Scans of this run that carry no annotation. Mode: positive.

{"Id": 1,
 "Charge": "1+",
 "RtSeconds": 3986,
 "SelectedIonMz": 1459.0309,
 "peak_list": [[575.5326, 182], [589.6307, 93], [601.6199, 89], [602.6726, 164], [839.4784, 138], [853.3507, 410], [854.4508, 116], [857.6069, 383], [858.5718, 271], [859.5400, 133], [865.6364, 87], [867.5927, 608], [869.5884, 167], [871.5905, 751], [875.5504, 139], [876.6353, 279], [883.6212, 109], [884.6089, 153], [885.5676, 999], [897.5637, 118], [899.6598, 262], [1441.2913, 404]]}

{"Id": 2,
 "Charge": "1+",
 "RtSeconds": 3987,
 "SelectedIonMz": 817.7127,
 "peak_list": [[184.0141, 999], [184.9747, 54], [693.7847, 51], [799.8021, 126]]}

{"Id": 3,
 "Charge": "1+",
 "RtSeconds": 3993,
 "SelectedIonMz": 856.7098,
 "peak_list": [[184.0091, 999], [184.9791, 20], [592.5448, 32], [715.7722, 170], [796.8745, 21], [797.8422, 21], [837.9285, 21], [838.8644, 40]]}

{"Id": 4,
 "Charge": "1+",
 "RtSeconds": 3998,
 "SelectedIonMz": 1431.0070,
 "peak_list": [[575.7113, 559], [576.7418, 426], [603.6614, 681], [604.6455, 574], [779.7441, 211], [824.9077, 179], [826.6741, 196], [827.6372, 310], [855.5586, 180], [857.5909, 414], [880.6643, 282], [881.6398, 384], [906.9100, 599], [907.8556, 314], [1158.7186, 272], [1343.8488, 190], [1371.3063, 307], [1376.0612, 180], [1388.1558, 173], [1407.6477, 218], [1412.3857, 306], [1413.3052, 999]]}

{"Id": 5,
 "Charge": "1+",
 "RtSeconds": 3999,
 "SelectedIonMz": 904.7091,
 "peak_list": [[183.9661, 999], [283.2201, 146], [309.3216, 87], [577.5900, 48], [592.5643, 37], [594.6389, 85], [603.6295, 45], [605.6520, 51], [721.7466, 35], [763.7739, 148], [843.6570, 85], [844.7242, 569], [845.6704, 728], [846.6953, 70], [860.8083, 35], [861.8431, 49], [868.9144, 55], [869.8750, 42], [886.0316, 130], [886.8656, 236], [887.8349, 121], [904.7212, 855]]}

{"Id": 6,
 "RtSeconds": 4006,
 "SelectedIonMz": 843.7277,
 "peak_list": [[183.9733, 999], [719.6616, 44], [825.7000, 268]]}

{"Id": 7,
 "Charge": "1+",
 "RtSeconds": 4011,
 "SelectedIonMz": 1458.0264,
 "peak_list": [[601.5643, 409], [602.7070, 736], [603.6367, 738], [604.6611, 431], [849.7281, 403], [851.5900, 540], [852.6687, 456], [853.5881, 613], [857.6300, 999], [867.6140, 355], [875.6720, 570], [877.5710, 568], [878.8365, 379], [879.6010, 394], [880.8983, 384], [881.7461, 536], [883.6340, 763], [897.5906, 495], [1398.2003, 353], [1439.4717, 812], [1440.2876, 751], [1441.2081, 445]]}

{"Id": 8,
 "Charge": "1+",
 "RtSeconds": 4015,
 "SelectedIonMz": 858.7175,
 "peak_list": [[183.9907, 999], [185.0041, 219], [185.9795, 73], [601.6771, 38], [602.6926, 57], [717.7323, 24], [798.8121, 23], [799.6736, 29], [815.6136, 36], [839.9056, 21], [840.8915, 78]]}

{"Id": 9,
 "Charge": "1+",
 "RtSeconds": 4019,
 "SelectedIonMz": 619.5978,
 "peak_list": [[268.2718, 517], [269.2560, 141], [281.2578, 41], [340.4083, 50], [345.3839, 179], [363.3786, 341], [368.4079, 999], [369.4006, 396], [373.4110, 69], [391.4127, 132], [601.6249, 105]]}

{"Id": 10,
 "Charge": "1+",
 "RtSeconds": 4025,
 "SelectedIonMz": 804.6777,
 "peak_list": [[183.9980, 999], [185.0084, 33], [605.6642, 141], [663.7340, 27], [786.8752, 36]]}

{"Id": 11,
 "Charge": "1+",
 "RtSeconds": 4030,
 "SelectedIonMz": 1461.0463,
 "peak_list": [[575.6824, 197], [850.5736, 241], [851.5988, 388], [853.6941, 181], [854.6075, 395], [857.6108, 277], [858.7654, 424], [859.6086, 247], [860.6077, 248], [867.5404, 217], [868.7716, 457], [871.6377, 999], [872.5771, 245], [878.6476, 217], [883.6068, 207], [884.5938, 152], [885.4994, 570], [886.6223, 717], [900.4512, 293], [1218.9395, 161], [1415.3588, 213], [1443.1250, 654]]}

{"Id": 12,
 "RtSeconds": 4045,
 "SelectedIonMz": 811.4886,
 "peak_list": [[184.0518, 85], [339.9770, 200], [340.9879, 68], [342.0010, 133], [417.4608, 476], [418.4687, 417], [419.4508, 412], [435.4534, 999], [436.4835, 884], [437.4734, 754], [627.6645, 111], [628.6396, 66], [630.7117, 31], [669.8997, 32], [686.7783, 62], [751.5682, 795], [752.6194, 425], [767.6281, 142], [768.6611, 50], [792.9332, 144], [793.7062, 286], [794.4541, 241]]}

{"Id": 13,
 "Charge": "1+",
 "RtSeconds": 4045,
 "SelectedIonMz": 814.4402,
 "peak_list": [[95.0848, 21], [124.9993, 26], [184.0728, 999], [185.0767, 23], [339.2884, 372], [340.2924, 24], [367.3192, 25], [378.4086, 27], [392.2907, 24], [395.3510, 53], [423.3822, 139], [451.4140, 30], [476.3848, 67], [814.4431, 227]]}

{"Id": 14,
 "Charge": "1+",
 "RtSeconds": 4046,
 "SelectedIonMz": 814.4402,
 "peak_list": [[183.9566, 131], [339.2870, 153], [364.2693, 71], [390.2946, 39], [392.2895, 346], [395.3557, 30], [420.3715, 119], [423.4019, 135], [448.3644, 73], [451.4544, 26], [474.4171, 35], [475.5612, 29], [476.4302, 999], [629.6247, 63], [673.6886, 53], [726.5098, 21], [754.6907, 38], [755.6582, 24], [795.9229, 81], [796.7499, 245], [797.7751, 29]]}

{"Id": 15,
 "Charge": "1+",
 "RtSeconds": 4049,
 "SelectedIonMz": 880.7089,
 "peak_list": [[183.9470, 505], [283.3495, 20], [674.7502, 23], [696.7189, 26], [697.6791, 27], [739.7410, 79], [819.7859, 63], [820.7021, 999], [821.6783, 787], [837.6838, 132], [862.9352, 31]]}

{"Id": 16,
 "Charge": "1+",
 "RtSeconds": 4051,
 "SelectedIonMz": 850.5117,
 "peak_list": [[95.0852, 43], [97.1006, 46], [111.1164, 21], [146.9815, 264], [164.0089, 24], [184.0729, 999], [274.9679, 24], [398.9969, 22], [399.9952, 36], [400.9956, 97], [576.5002, 24], [645.6145, 140], [667.5998, 123], [674.9470, 28], [791.5917, 338]]}

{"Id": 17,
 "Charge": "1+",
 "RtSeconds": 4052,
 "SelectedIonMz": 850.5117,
 "peak_list": [[184.0314, 39], [479.4282, 21], [551.4995, 21], [576.5458, 68], [577.6512, 24], [645.7623, 21], [651.6271, 39], [667.7339, 27], [709.5519, 36], [791.5951, 999], [792.2127, 36], [807.6169, 40], [832.9658, 70], [833.8193, 30]]}

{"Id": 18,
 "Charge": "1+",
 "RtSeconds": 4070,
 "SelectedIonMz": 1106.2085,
 "peak_list": [[296.3308, 62], [297.3340, 43], [535.6003, 24], [552.6075, 570], [553.6102, 999], [554.6127, 480], [555.6148, 58]]}

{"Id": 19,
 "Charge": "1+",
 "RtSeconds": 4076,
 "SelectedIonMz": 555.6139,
 "peak_list": [[296.5928, 135], [297.5502, 270], [298.5209, 152], [536.8684, 999]]}

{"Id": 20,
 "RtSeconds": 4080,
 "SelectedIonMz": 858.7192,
 "peak_list": [[183.9700, 423], [184.9681, 90], [185.9960, 37], [717.7236, 999], [798.7456, 25], [840.0455, 22], [840.8915, 45]]}

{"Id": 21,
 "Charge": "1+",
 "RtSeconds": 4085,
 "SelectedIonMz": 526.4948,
 "peak_list": [[508.5100, 999], [509.4112, 757]]}

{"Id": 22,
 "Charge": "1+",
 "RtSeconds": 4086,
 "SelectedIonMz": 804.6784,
 "peak_list": [[184.0024, 999], [184.8695, 34], [522.6730, 69], [605.6158, 185], [619.7554, 24], [663.7018, 29], [745.6157, 33], [746.8120, 21], [785.9256, 24], [786.8939, 88], [787.8523, 26]]}

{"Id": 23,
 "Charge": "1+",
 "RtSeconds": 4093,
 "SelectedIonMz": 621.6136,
 "peak_list": [[127.0052, 154], [141.0042, 259], [155.1031, 240], [169.1499, 346], [183.0684, 310], [197.1332, 291], [211.1069, 269], [225.1202, 342], [239.1488, 454], [253.2545, 201], [281.2393, 134], [297.2330, 441], [309.2720, 429], [347.3940, 663], [365.2725, 999], [565.3461, 127], [585.6759, 121], [592.7552, 400], [593.6816, 273], [602.6568, 273], [603.6024, 593], [604.5428, 153]]}

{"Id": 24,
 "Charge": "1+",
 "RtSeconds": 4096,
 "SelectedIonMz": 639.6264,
 "peak_list": [[158.0328, 73], [172.9762, 373], [173.9206, 60], [201.0245, 807], [219.0505, 109], [299.3611, 52], [313.2302, 67], [399.2226, 92], [433.2288, 70], [437.3798, 42], [499.5197, 56], [565.4019, 54], [579.2764, 97], [580.1995, 68], [581.3433, 103], [582.4456, 48], [583.4770, 104], [593.5765, 106], [603.5728, 48], [604.5881, 60], [621.6085, 999], [622.5532, 249]]}

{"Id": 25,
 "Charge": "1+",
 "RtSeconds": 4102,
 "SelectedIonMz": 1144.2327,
 "peak_list": [[490.3937, 222], [508.3906, 174], [518.5178, 490], [546.5639, 433], [552.7056, 227], [553.8198, 124], [592.6477, 183], [593.7823, 290], [698.6511, 147], [809.8663, 96], [916.7903, 108], [1016.0427, 93], [1063.6478, 233], [1085.2487, 174], [1086.1221, 153], [1087.8018, 113], [1101.3303, 92], [1102.1263, 124], [1108.6349, 171], [1109.9366, 116], [1127.1710, 999], [1128.2819, 297]]}

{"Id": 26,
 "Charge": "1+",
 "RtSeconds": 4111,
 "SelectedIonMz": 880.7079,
 "peak_list": [[183.9610, 415], [255.2341, 41], [283.2202, 157], [311.2470, 40], [579.5838, 21], [607.6262, 40], [625.5958, 26], [697.6348, 34], [739.7252, 54], [795.7817, 21], [819.6983, 22], [820.7432, 409], [821.7209, 999], [822.8240, 23], [837.6675, 81], [862.7971, 77], [863.8262, 56]]}

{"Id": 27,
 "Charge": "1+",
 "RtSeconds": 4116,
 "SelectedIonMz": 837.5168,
 "peak_list": [[339.9593, 164], [347.3184, 21], [445.4696, 650], [462.8398, 87], [463.5018, 999], [777.6769, 28], [778.6603, 179], [819.8153, 55], [820.6095, 102]]}

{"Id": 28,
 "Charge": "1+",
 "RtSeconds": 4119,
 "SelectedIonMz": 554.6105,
 "peak_list": [[296.5791, 265], [297.6333, 305], [535.8821, 999]]}

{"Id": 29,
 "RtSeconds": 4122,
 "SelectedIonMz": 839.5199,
 "peak_list": [[339.9836, 175], [341.0045, 61], [342.0267, 106], [445.4894, 516], [446.4738, 328], [447.4941, 608], [463.4616, 999], [464.5256, 540], [465.4969, 951], [564.5226, 45], [654.6514, 45], [656.6546, 38], [762.7098, 111], [779.5927, 389], [780.6616, 781], [781.6600, 39], [792.6247, 181], [795.6748, 51], [796.7603, 48], [820.9141, 67], [821.9512, 245], [822.5620, 215]]}

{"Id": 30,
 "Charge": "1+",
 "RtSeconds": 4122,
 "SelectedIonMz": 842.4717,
 "peak_list": [[183.9739, 37], [285.1906, 13], [287.1865, 14], [295.1920, 16], [313.2238, 30], [392.3151, 75], [420.3224, 31], [451.4399, 28], [476.4277, 22], [495.4841, 171], [521.5092, 161], [569.4641, 70], [571.5487, 28], [597.5057, 138], [625.5570, 86], [782.7046, 44], [783.7175, 27], [807.7788, 17], [823.8239, 31], [824.8263, 56], [825.7402, 337], [842.4611, 999]]}

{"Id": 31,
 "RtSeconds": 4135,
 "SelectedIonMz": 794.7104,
 "peak_list": [[493.4753, 220], [494.4682, 430], [495.4681, 495], [496.4695, 279], [497.4966, 264], [520.5061, 228], [521.5195, 610], [522.5298, 958], [523.5156, 999], [547.6116, 121], [548.5294, 455], [549.5427, 632], [550.5222, 326], [551.5270, 433], [576.5829, 172], [577.5585, 309], [605.6014, 159], [648.6872, 160], [653.6100, 120], [670.7432, 176], [735.5989, 423], [777.7247, 430]]}

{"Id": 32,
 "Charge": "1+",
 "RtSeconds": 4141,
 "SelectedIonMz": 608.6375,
 "peak_list": [[153.1729, 39], [284.2874, 135], [285.3187, 156], [296.3434, 76], [300.3438, 163], [324.3682, 25], [338.3565, 23], [340.3917, 121], [352.4157, 61], [356.4211, 140], [370.4293, 168], [496.4037, 71], [547.7318, 39], [548.6401, 50], [549.4802, 31], [550.4919, 80], [551.4152, 117], [552.4142, 573], [572.7198, 43], [576.7415, 36], [590.7993, 686], [591.6819, 999]]}

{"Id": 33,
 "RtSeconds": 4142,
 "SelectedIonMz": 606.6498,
 "peak_list": [[228.2095, 106], [256.2838, 45], [266.3180, 56], [267.2719, 53], [284.3233, 997], [285.3026, 60], [300.3544, 189], [312.3483, 50], [340.4135, 999], [495.3705, 62], [546.6262, 62], [547.4858, 37], [548.3843, 42], [551.4266, 429], [564.6550, 34], [570.6727, 48], [588.6758, 373], [589.6582, 207]]}

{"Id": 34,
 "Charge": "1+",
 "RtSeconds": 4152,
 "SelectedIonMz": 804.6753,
 "peak_list": [[184.0085, 999], [184.8902, 35], [507.5983, 33], [533.5694, 92], [535.7381, 21], [547.5703, 73], [561.7037, 24], [568.7134, 29], [605.6686, 300], [619.7249, 31], [663.6348, 75], [744.8073, 29], [745.6743, 59], [746.7797, 40], [769.1558, 42], [786.0400, 53], [786.9056, 151], [787.8862, 62]]}

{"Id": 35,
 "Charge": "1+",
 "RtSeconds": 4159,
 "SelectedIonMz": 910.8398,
 "peak_list": [[95.0850, 35], [97.1005, 29], [104.1052, 33], [109.1005, 37], [123.1167, 26], [124.9991, 51], [146.9818, 59], [184.0728, 999], [185.0766, 155], [186.0768, 47], [232.1732, 23], [341.0129, 48], [355.0290, 29], [371.0312, 23], [412.4981, 23], [630.6827, 25], [631.4761, 24], [647.6310, 32], [742.6333, 25], [793.5988, 30], [850.8613, 38], [892.9152, 60]]}

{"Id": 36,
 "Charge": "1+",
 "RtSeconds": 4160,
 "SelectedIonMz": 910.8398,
 "peak_list": [[441.4268, 98], [451.5514, 82], [469.4639, 112], [479.5431, 166], [536.7116, 81], [562.6172, 80], [563.7216, 151], [651.6480, 98], [721.8715, 76], [817.6993, 133], [825.8744, 318], [826.9089, 96], [847.7689, 211], [850.8361, 170], [851.8226, 227], [852.9649, 999], [853.9347, 78], [863.6810, 265], [875.9816, 131], [877.6811, 79], [892.9370, 587], [893.9019, 726]]}

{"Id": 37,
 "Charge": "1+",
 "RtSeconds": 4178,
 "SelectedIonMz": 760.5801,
 "peak_list": [[184.0008, 999], [741.8331, 28], [742.8204, 66]]}

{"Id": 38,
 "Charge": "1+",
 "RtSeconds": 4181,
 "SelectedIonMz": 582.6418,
 "peak_list": [[268.2997, 145], [269.3029, 144], [270.3063, 19], [272.2945, 19], [273.2980, 15], [296.3310, 241], [297.3340, 296], [298.3376, 44], [300.3257, 30], [301.3292, 34], [324.3621, 209], [325.3656, 316], [326.3689, 58], [328.3571, 26], [329.3603, 36], [352.3934, 99], [353.3966, 184], [354.3999, 34], [357.3918, 22], [563.6317, 364], [564.6349, 145], [582.6448, 999]]}

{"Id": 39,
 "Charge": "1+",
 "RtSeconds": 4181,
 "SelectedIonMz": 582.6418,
 "peak_list": [[268.8230, 31], [269.9221, 43], [296.6925, 44], [297.3365, 45], [298.1107, 72], [324.9007, 65], [325.9420, 129], [352.8739, 35], [354.0585, 76], [564.2062, 999]]}

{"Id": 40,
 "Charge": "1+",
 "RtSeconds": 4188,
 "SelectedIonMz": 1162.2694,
 "peak_list": [[563.6310, 24], [580.6372, 430], [581.6407, 999], [582.6439, 690], [583.6466, 127]]}

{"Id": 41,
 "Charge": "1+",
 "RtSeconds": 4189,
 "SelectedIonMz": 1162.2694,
 "peak_list": [[581.0215, 685], [581.8052, 999], [582.6060, 484]]}

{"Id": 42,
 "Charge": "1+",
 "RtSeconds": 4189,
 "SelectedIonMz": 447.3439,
 "peak_list": [[85.0573, 273], [99.0412, 219], [141.0435, 899], [148.9532, 95], [287.8041, 28], [289.0979, 999], [307.1851, 394], [429.3787, 55], [431.2418, 20]]}

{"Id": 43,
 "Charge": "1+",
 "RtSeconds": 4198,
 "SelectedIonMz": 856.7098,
 "peak_list": [[183.9714, 999], [573.5639, 53], [574.5603, 69], [592.6082, 23], [599.5876, 55], [600.6812, 34], [601.5916, 54], [602.5809, 63], [796.6968, 37], [797.8112, 38], [798.8038, 25], [837.8951, 60], [838.8598, 116], [839.8076, 22]]}

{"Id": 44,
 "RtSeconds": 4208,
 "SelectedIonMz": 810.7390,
 "peak_list": [[509.5305, 207], [510.5538, 483], [511.5278, 394], [523.5607, 312], [524.5533, 643], [525.5203, 507], [535.5673, 314], [536.5495, 950], [537.5594, 999], [538.5510, 564], [539.5460, 537], [549.5788, 184], [550.5677, 544], [551.5593, 592], [552.5771, 127], [563.6048, 287], [564.5845, 984], [565.5580, 936], [579.5928, 118], [751.5984, 217], [792.8897, 118], [793.7769, 288]]}

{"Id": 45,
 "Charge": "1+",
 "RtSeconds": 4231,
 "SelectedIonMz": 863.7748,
 "peak_list": [[313.3200, 400], [515.4802, 158], [533.5644, 150], [551.6514, 762], [562.5316, 183], [563.6161, 319], [564.5493, 271], [569.6434, 251], [577.6199, 187], [578.7042, 319], [579.5718, 221], [589.6510, 261], [590.6780, 539], [591.4930, 314], [592.6385, 416], [607.6525, 323], [804.7839, 229], [805.9086, 188], [828.8315, 210], [844.9015, 239], [845.8510, 999], [846.8546, 566]]}

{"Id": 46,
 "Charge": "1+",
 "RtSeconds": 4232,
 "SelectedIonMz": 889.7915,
 "peak_list": [[313.2780, 216], [533.5521, 126], [551.5514, 278], [559.5649, 207], [577.5709, 436], [578.6938, 327], [579.6168, 577], [580.6782, 141], [589.6654, 284], [590.6093, 186], [595.5915, 130], [604.6051, 203], [615.6713, 209], [616.6451, 140], [633.7119, 151], [829.5756, 196], [831.0873, 175], [854.0095, 125], [854.8823, 124], [871.1410, 262], [871.8900, 593], [872.8795, 999]]}

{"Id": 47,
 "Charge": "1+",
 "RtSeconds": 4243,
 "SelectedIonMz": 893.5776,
 "peak_list": [[340.0080, 116], [501.6011, 756], [518.0781, 26], [519.6025, 999], [565.6835, 27], [611.5791, 50], [636.6384, 29], [637.6633, 83], [639.4686, 41], [808.6841, 24], [833.7635, 139], [834.8756, 82], [835.7610, 33], [875.0614, 52], [875.9718, 113], [876.7777, 71]]}

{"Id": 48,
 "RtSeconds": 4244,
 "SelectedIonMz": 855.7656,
 "peak_list": [[550.6351, 64], [551.6225, 75], [570.6261, 54], [571.5862, 305], [572.6089, 730], [573.6155, 704], [574.6204, 154], [575.6291, 146], [576.6138, 79], [577.7039, 96], [578.7373, 64], [579.7340, 69], [597.6680, 363], [598.6197, 829], [599.6401, 999], [600.6327, 599], [601.6179, 518], [626.6337, 162], [627.6855, 139], [796.9025, 169], [837.9441, 119], [839.0002, 61]]}

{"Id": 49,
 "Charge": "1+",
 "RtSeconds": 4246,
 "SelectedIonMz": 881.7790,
 "peak_list": [[572.5558, 6], [575.5701, 7], [576.5786, 18], [577.6042, 14], [578.6771, 7], [596.6720, 7], [597.5935, 88], [598.5845, 200], [599.5886, 148], [600.5780, 85], [601.6041, 47], [602.6686, 8], [603.6209, 7], [623.5636, 38], [624.6036, 116], [625.5855, 97], [626.5910, 68], [627.5956, 45], [821.8264, 8], [822.7312, 64], [863.8830, 9], [881.7759, 999]]}

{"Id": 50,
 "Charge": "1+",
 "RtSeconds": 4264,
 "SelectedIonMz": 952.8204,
 "peak_list": [[293.2225, 22], [294.1935, 24], [311.2333, 42], [312.2402, 40], [315.2728, 30], [339.3051, 36], [577.6307, 43], [603.6482, 362], [605.6571, 365], [606.6472, 790], [607.6106, 497], [625.5883, 21], [649.6155, 26], [650.6064, 98], [651.6260, 115], [652.6650, 92], [653.6238, 611], [679.6200, 46], [917.8494, 63], [935.0480, 180], [935.8403, 999], [936.5531, 35]]}

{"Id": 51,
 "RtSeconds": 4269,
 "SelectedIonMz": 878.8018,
 "peak_list": [[95.0852, 57], [97.1008, 28], [109.1009, 43], [123.1167, 24], [184.0731, 78], [239.2368, 34], [240.2401, 26], [247.2416, 24], [265.2523, 92], [266.2556, 83], [267.2588, 24], [550.4883, 26], [551.4944, 28], [577.5180, 285], [578.5218, 942], [579.5245, 999], [580.5280, 155], [603.5342, 110], [604.5374, 433], [605.5397, 528], [606.5443, 87], [819.6226, 26]]}

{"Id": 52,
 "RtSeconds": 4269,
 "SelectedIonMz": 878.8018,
 "peak_list": [[550.7469, 30], [577.9356, 481], [578.7521, 999], [579.5367, 632], [603.8181, 170], [604.7450, 521], [605.6300, 286], [606.6069, 21], [860.9045, 119], [861.8755, 157]]}

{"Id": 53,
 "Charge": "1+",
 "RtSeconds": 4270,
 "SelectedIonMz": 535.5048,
 "peak_list": [[121.0566, 133], [127.1109, 119], [135.0461, 201], [141.1537, 153], [155.1340, 167], [219.2606, 153], [225.2002, 284], [263.2593, 122], [279.2655, 148], [280.7400, 146], [282.3350, 271], [289.3107, 218], [295.3269, 241], [299.3476, 159], [307.3546, 475], [313.3542, 108], [461.5506, 210], [475.4908, 251], [477.4215, 205], [481.6812, 445], [517.5599, 999], [518.4592, 195]]}

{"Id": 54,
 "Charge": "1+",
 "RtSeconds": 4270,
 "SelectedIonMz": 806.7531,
 "peak_list": [[95.0854, 24], [124.9994, 23], [142.1218, 24], [184.0728, 999], [185.0766, 156], [186.0766, 38], [217.1209, 22], [239.2343, 26], [267.2672, 115], [268.2699, 54], [535.4691, 56], [554.8544, 31], [712.9205, 24]]}

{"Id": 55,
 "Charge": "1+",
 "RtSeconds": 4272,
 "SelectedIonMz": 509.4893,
 "peak_list": [[141.0750, 25], [155.1133, 33], [225.2091, 43], [269.1404, 27], [281.1967, 81], [300.3373, 21], [314.9929, 32], [435.5081, 24], [449.2722, 84], [450.9874, 995], [451.9911, 211], [454.4827, 26], [473.3264, 30], [491.1333, 999], [492.2336, 186]]}

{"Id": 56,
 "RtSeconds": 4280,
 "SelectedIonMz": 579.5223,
 "peak_list": [[121.0886, 56], [123.0764, 87], [135.0796, 136], [136.0646, 60], [137.0814, 98], [149.0889, 99], [151.1111, 98], [163.1190, 49], [165.1411, 91], [221.2310, 59], [239.2391, 559], [240.2263, 400], [247.2760, 225], [248.2564, 214], [265.2571, 999], [266.2631, 971], [267.2575, 111], [313.3164, 157], [314.3250, 184], [321.3127, 163], [322.3245, 231], [504.6654, 213]]}

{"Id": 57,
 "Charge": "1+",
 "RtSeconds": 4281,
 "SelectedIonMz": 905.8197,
 "peak_list": [[577.5911, 23], [578.6068, 20], [603.6500, 124], [604.6249, 524], [605.6086, 999], [606.5687, 755], [632.6281, 20], [887.7678, 35], [888.8297, 318]]}

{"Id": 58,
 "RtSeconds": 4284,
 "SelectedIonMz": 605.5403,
 "peak_list": [[135.0204, 106], [136.0250, 43], [149.0515, 88], [151.0684, 60], [163.0656, 52], [165.0854, 51], [177.1061, 35], [247.2059, 235], [248.2060, 180], [265.2474, 999], [266.2145, 789], [267.2307, 137], [293.2760, 45], [321.2780, 179], [322.2610, 209], [323.2935, 46], [339.3115, 129], [340.3032, 155], [341.3189, 53], [530.5571, 230], [531.5509, 70], [548.5571, 56]]}

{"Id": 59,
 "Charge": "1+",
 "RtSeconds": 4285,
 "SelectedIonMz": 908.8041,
 "peak_list": [[563.6400, 276], [597.6683, 23], [599.6054, 15], [603.6044, 56], [604.7115, 32], [609.6226, 32], [623.6998, 24], [625.6467, 760], [626.6006, 366], [627.5894, 35], [651.6562, 57], [891.8707, 128], [908.8063, 999]]}

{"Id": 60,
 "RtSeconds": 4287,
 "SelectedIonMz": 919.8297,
 "peak_list": [[312.2224, 111], [575.6373, 152], [577.6432, 832], [579.6439, 136], [587.6707, 114], [589.7601, 114], [590.6515, 335], [591.6849, 241], [603.6120, 322], [605.4102, 121], [635.4720, 265], [636.5914, 250], [637.7806, 177], [649.7242, 138], [650.6945, 168], [663.7325, 142], [860.0700, 211], [861.1879, 147], [863.8350, 999], [901.2518, 300], [901.9884, 498], [902.8886, 292]]}

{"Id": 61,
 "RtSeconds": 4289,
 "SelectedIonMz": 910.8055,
 "peak_list": [[293.2520, 31], [311.2793, 34], [563.6478, 374], [564.6617, 999], [565.6580, 895], [600.6721, 29], [605.7214, 44], [609.6419, 46], [610.6383, 134], [611.6277, 132], [624.6644, 52], [625.6529, 188], [626.6389, 382], [627.6502, 504], [628.6425, 110], [629.6660, 37], [650.6309, 41], [651.6429, 86], [652.6648, 165], [653.6252, 269], [893.1645, 94], [893.9340, 782]]}

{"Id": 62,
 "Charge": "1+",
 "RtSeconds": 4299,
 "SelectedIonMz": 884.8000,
 "peak_list": [[95.0851, 33], [109.1008, 30], [124.9992, 32], [184.0729, 999], [185.0766, 119], [289.2518, 71], [527.4758, 23], [579.5308, 23], [601.5155, 23], [884.8089, 289]]}

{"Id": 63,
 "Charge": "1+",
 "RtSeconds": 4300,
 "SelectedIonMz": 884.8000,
 "peak_list": [[536.6151, 23], [537.5865, 282], [538.5638, 430], [564.5889, 39], [601.5730, 54], [603.5812, 30], [611.5954, 97], [612.5777, 223], [625.5532, 40], [626.5583, 81], [627.5886, 23], [628.5887, 39], [629.6083, 42], [868.1680, 143], [868.8374, 999]]}

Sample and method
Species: Homo sapiens
Instrument: LTQ Orbitrap Velos
Method: lipidomics, positive mode
Time: 24 hours
Material: Calu-3 2B4 cells
Treatment: mock infection
Study: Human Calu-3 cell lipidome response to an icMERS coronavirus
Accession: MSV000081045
